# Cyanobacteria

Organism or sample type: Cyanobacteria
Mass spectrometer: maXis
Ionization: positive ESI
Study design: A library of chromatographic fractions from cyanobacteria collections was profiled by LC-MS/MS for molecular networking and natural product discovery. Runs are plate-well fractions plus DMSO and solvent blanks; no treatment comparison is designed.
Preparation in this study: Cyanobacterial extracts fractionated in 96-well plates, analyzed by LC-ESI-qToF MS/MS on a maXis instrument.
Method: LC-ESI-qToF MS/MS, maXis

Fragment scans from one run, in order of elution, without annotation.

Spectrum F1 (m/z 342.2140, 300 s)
n|m/z|rel_int %
1|160.109|59
2|161.095|58
3|193.019|54
4|263.128|61
5|265.143|58
6|278.178|61
7|280.130|59
8|324.202|100
9|333.650|57
10|340.189|59

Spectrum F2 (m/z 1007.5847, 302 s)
n|m/z|rel_int %
1|305.155|3
2|648.288|4
3|664.677|4
4|719.725|4
5|757.986|4
6|809.444|5
7|936.908|4
8|939.298|4
9|1005.438|4
10|1007.575|100

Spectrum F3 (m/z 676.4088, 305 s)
n|m/z|rel_int %
1|179.084|1
2|318.244|1
3|336.247|2
4|360.225|2
5|533.154|1
6|547.354|1
7|548.339|2
8|559.778|2
9|620.727|2
10|676.405|100

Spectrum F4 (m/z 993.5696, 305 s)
n|m/z|rel_int %
1|319.214|2
2|499.005|2
3|678.427|2
4|684.391|2
5|703.190|2
6|711.765|2
7|842.371|2
8|948.390|2
9|975.563|2
10|993.562|100

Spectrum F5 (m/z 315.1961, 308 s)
n|m/z|rel_int %
1|116.068|6
2|162.972|6
3|175.038|6
4|232.905|6
5|255.055|6
6|295.221|8
7|308.999|6
8|313.173|15
9|313.231|19
10|315.192|100

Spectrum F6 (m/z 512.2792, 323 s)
n|m/z|rel_int %
1|127.095|9
2|158.045|8
3|355.187|9
4|363.183|11
5|385.712|8
6|398.220|11
7|398.717|10
8|408.490|9
9|417.188|12
10|512.274|100

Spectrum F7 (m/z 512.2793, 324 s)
n|m/z|rel_int %
1|207.108|5
2|310.130|3
3|355.684|5
4|398.219|10
5|404.670|3
6|447.220|5
7|504.293|4
8|505.286|4
9|509.674|3
10|512.276|100

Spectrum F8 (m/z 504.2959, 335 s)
n|m/z|rel_int %
1|338.217|9
2|394.747|10
3|408.745|22
4|425.162|8
5|442.225|8
6|447.748|16
7|463.197|8
8|493.317|8
9|502.273|9
10|504.290|100

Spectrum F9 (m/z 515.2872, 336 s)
n|m/z|rel_int %
1|333.170|3
2|363.676|3
3|398.221|5
4|398.720|4
5|505.267|3
6|512.277|100
7|512.777|76
8|513.277|35
9|513.780|9
10|515.285|42

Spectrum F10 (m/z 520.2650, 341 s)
n|m/z|rel_int %
1|276.111|6
2|281.180|8
3|326.663|6
4|433.150|8
5|441.187|6
6|480.479|8
7|484.722|6
8|502.737|6
9|518.278|6
10|520.262|100

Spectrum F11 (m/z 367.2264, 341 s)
n|m/z|rel_int %
1|112.003|8
2|149.130|9
3|190.022|9
4|287.172|11
5|321.087|8
6|327.232|8
7|349.210|34
8|351.253|9
9|365.269|25
10|367.223|100

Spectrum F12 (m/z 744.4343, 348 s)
n|m/z|rel_int %
1|165.093|8
2|243.079|10
3|243.210|8
4|260.127|8
5|282.172|9
6|346.165|8
7|397.202|8
8|596.978|8
9|741.417|9
10|744.429|100
